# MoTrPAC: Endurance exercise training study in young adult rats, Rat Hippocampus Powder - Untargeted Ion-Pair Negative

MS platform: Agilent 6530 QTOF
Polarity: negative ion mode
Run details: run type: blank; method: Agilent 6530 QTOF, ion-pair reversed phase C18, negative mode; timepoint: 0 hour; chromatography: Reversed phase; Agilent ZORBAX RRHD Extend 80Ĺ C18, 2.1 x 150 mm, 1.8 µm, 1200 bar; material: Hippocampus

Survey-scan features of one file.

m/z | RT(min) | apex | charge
1170.072 | 14.17 | 1.7e3 | -
1188.073 | 14.17 | 1.6e3 | -
1177.052 | 14.17 | 1.6e3 | -
1088.064 | 14.17 | 1.6e3 | -
1131.052 | 14.17 | 1.5e3 | -
1116.074 | 14.17 | 1.4e3 | -
1008.062 | 14.17 | 1.4e3 | -
1053.047 | 14.17 | 1.4e3 | 1
808.598 | 14.17 | 1.4e3 | -
1017.049 | 14.17 | 1.4e3 | -
952.039 | 14.17 | 1.4e3 | -
1004.028 | 14.17 | 1.4e3 | -
1146.070 | 14.17 | 1.3e3 | -
939.032 | 14.17 | 1.3e3 | -
1007.014 | 14.17 | 1.3e3 | -
1114.068 | 14.17 | 1.2e3 | -
1025.050 | 14.17 | 1.2e3 | -
991.039 | 14.17 | 1.2e3 | -
911.005 | 14.17 | 1.1e3 | -
1028.056 | 14.17 | 1.1e3 | -
485.280 | 14.17 | 1.1e3 | -
1060.045 | 14.17 | 1.0e3 | -
968.066 | 14.17 | 9.9e2 | -
956.039 | 14.17 | 9.2e2 | -
949.036 | 14.17 | 9.2e2 | -
929.004 | 14.17 | 8.2e2 | -
922.055 | 14.17 | 8.2e2 | -
1158.066 | 14.19 | 1.8e3 | -
1101.050 | 14.19 | 1.7e3 | 1
1077.048 | 14.19 | 1.7e3 | -
1021.040 | 14.19 | 1.7e3 | -
1027.038 | 14.19 | 1.6e3 | -
1133.064 | 14.19 | 1.6e3 | -
1110.061 | 14.19 | 1.6e3 | -
1112.056 | 14.19 | 1.6e3 | -
1042.052 | 14.19 | 1.5e3 | -
1002.034 | 14.19 | 1.5e3 | -
1065.033 | 14.19 | 1.5e3 | -
1011.045 | 14.19 | 1.5e3 | 1
512.306 | 14.19 | 1.4e3 | -
1070.057 | 14.19 | 1.4e3 | -
1118.055 | 14.19 | 1.4e3 | -
1094.058 | 14.19 | 1.4e3 | -
1128.062 | 14.19 | 1.3e3 | -
1066.057 | 14.19 | 1.2e3 | -
1176.065 | 14.19 | 1.2e3 | -
988.043 | 14.19 | 1.2e3 | -
1036.046 | 14.19 | 1.2e3 | -
1068.063 | 14.19 | 1.1e3 | -
997.030 | 14.19 | 1.1e3 | -
516.968 | 14.19 | 8.8e2 | -
990.047 | 14.20 | 1.7e3 | -
1122.054 | 14.20 | 1.6e3 | -
1022.060 | 14.20 | 1.1e3 | -
932.038 | 14.20 | 1.0e3 | 1
574.297 | 14.20 | 7.3e2 | -
1170.035 | 14.22 | 1.6e3 | -
1061.012 | 14.22 | 1.4e3 | -
1054.033 | 14.22 | 1.1e3 | -
1113.009 | 14.24 | 1.7e3 | -
1145.009 | 14.24 | 1.7e3 | -
1085.007 | 14.24 | 1.7e3 | -
1091.008 | 14.24 | 1.7e3 | -
1121.012 | 14.24 | 1.6e3 | -
979.007 | 14.24 | 1.5e3 | -
112.983 | 14.24 | 1.5e3 | -
1037.011 | 14.24 | 1.4e3 | -
1023.012 | 14.24 | 1.4e3 | -
1016.987 | 14.24 | 1.3e3 | -
955.017 | 14.24 | 1.0e3 | -
922.009 | 14.24 | 8.8e2 | -
896.953 | 14.24 | 8.2e2 | -
545.267 | 14.24 | 7.4e2 | -
1089.006 | 14.25 | 1.7e3 | -
1142.021 | 14.25 | 1.7e3 | -
1105.013 | 14.25 | 1.7e3 | -
1109.030 | 14.25 | 1.7e3 | -
1124.010 | 14.25 | 1.7e3 | -
1104.025 | 14.25 | 1.7e3 | -
1077.015 | 14.25 | 1.6e3 | -
1024.027 | 14.25 | 1.5e3 | -
1119.018 | 14.25 | 1.5e3 | -
1020.019 | 14.25 | 1.4e3 | -
1082.028 | 14.25 | 1.3e3 | -
951.005 | 14.25 | 1.3e3 | -
999.009 | 14.25 | 1.3e3 | -
972.015 | 14.25 | 1.3e3 | -
970.019 | 14.25 | 1.3e3 | -
993.006 | 14.25 | 1.1e3 | -
474.964 | 14.25 | 1.1e3 | -
513.973 | 14.25 | 1.1e3 | -
903.001 | 14.25 | 1.0e3 | -
811.975 | 14.25 | 9.9e2 | -
928.011 | 14.25 | 9.8e2 | -
916.031 | 14.25 | 9.2e2 | -
115.920 | 14.25 | 7.9e2 | -
1152.032 | 14.27 | 1.7e3 | -
1010.017 | 14.27 | 1.7e3 | -
1025.008 | 14.27 | 1.7e3 | -
573.295 | 14.27 | 1.6e3 | -
